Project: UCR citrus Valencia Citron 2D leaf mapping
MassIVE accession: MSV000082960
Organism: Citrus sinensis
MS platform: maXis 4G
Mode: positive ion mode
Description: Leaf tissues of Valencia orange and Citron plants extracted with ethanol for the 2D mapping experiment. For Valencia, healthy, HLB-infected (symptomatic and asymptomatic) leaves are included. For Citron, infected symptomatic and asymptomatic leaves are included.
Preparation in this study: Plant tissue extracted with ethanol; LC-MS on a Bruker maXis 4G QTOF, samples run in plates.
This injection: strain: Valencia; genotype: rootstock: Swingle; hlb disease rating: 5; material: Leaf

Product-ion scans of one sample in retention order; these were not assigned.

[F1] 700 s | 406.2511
85.026 20, 87.044 14, 127.040 24, 131.002 20, 382.203 19, 385.681 16, 385.741 100, 386.241 54, 386.454 14, 386.741 50, 394.738 77, 395.248 22, 395.741 44, 396.742 28

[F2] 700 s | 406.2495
145.048 15, 235.035 12, 295.362 20, 365.138 12, 366.912 12, 384.242 49, 385.735 100, 386.239 13, 386.914 13, 394.743 95, 395.243 27, 395.745 18, 396.232 24, 406.251 28

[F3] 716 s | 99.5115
88.004 42, 97.010 100, 99.510 69

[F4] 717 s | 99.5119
74.934 25, 88.003 100, 97.010 89, 98.012 37

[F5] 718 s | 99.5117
88.002 100, 92.941 34, 97.006 88

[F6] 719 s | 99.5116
74.935 14, 88.006 20, 96.007 11, 97.009 100

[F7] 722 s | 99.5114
88.003 69, 97.009 100

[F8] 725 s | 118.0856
76.932 7, 78.032 3, 94.941 12, 112.956 4, 118.084 100

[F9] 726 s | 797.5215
121.105 3, 135.116 3, 151.134 2, 184.078 3, 244.092 2, 301.215 2, 335.243 3, 336.260 4, 497.318 2, 519.293 9, 520.290 7, 616.544 2, 707.598 2, 797.517 100

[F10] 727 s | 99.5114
78.999 35, 88.022 53, 97.008 100

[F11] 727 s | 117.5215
115.099 100

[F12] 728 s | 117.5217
76.931 100

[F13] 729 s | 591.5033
95.086 16, 161.130 14, 177.167 15, 261.222 68, 279.229 13, 313.194 16, 313.273 100, 314.278 16, 335.259 98, 336.263 25, 385.158 13, 426.074 13, 573.483 48, 574.489 21

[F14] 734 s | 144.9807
76.933 9, 86.032 4, 103.951 9, 116.970 11, 117.980 14, 119.974 8, 121.930 9, 121.947 18, 121.966 52, 128.071 16, 128.961 6, 132.967 9, 144.983 100

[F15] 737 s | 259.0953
157.069 16, 167.994 15, 172.047 11, 174.065 13, 189.054 27, 200.006 8, 205.046 10, 220.869 11, 225.878 9, 229.046 26, 229.080 7, 233.900 21, 235.892 30, 259.091 100

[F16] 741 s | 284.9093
89.010 11, 116.970 18, 117.960 12, 198.079 12, 210.884 11, 215.889 11, 228.895 15, 232.863 14, 233.900 24, 238.881 11, 240.873 18, 251.913 16, 261.893 100, 279.906 58

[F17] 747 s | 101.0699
98.009 12, 101.070 100

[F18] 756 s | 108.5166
95.510 40, 97.013 55, 98.013 60, 98.508 60, 99.512 47, 108.518 100

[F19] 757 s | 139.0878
109.869 100, 116.966 57, 118.967 95, 121.043 90, 134.979 67

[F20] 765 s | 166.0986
84.085 14, 123.091 27, 124.087 22, 125.073 24, 131.020 18, 133.973 14, 143.016 14, 149.066 17, 166.097 100

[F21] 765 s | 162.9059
80.950 35, 108.090 38, 112.950 33, 118.954 17, 119.969 15, 120.086 38, 133.971 38, 134.083 32, 135.963 33, 135.993 24, 148.080 13, 162.907 100

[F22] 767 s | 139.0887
96.077 14, 97.074 18, 111.067 14, 116.972 82, 121.074 19, 123.052 16, 139.089 100

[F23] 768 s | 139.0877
99.092 19, 114.945 21, 115.959 15, 118.964 30, 124.079 12, 125.959 12, 133.977 23, 139.088 100

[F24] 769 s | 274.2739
144.078 19, 160.036 36, 174.081 22, 176.150 23, 190.898 18, 192.898 22, 202.084 100, 216.104 29, 227.100 20, 228.076 18, 254.022 19, 256.131 46, 256.258 22, 259.046 16

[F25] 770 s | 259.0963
90.974 13, 99.061 10, 160.097 13, 189.052 11, 194.104 11, 212.156 9, 214.156 11, 229.051 9, 229.857 9, 231.086 9, 235.891 9, 243.049 12, 253.906 18, 259.098 100

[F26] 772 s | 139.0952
115.963 19, 116.973 28, 118.968 37, 139.094 100

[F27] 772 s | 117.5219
75.057 68, 76.931 100, 100.967 53

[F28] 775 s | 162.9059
117.982 78, 119.045 52, 123.055 50, 124.082 42, 137.108 44, 148.099 50, 162.908 100

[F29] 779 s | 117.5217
76.933 56, 94.943 74, 104.015 65, 104.937 65, 112.954 94, 113.023 100, 114.988 41

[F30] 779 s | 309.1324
82.944 7, 115.947 7, 174.027 12, 194.043 7, 209.111 8, 213.051 9, 242.843 7, 251.121 7, 252.150 8, 253.996 9, 270.105 7, 275.038 7, 279.168 7, 309.129 100
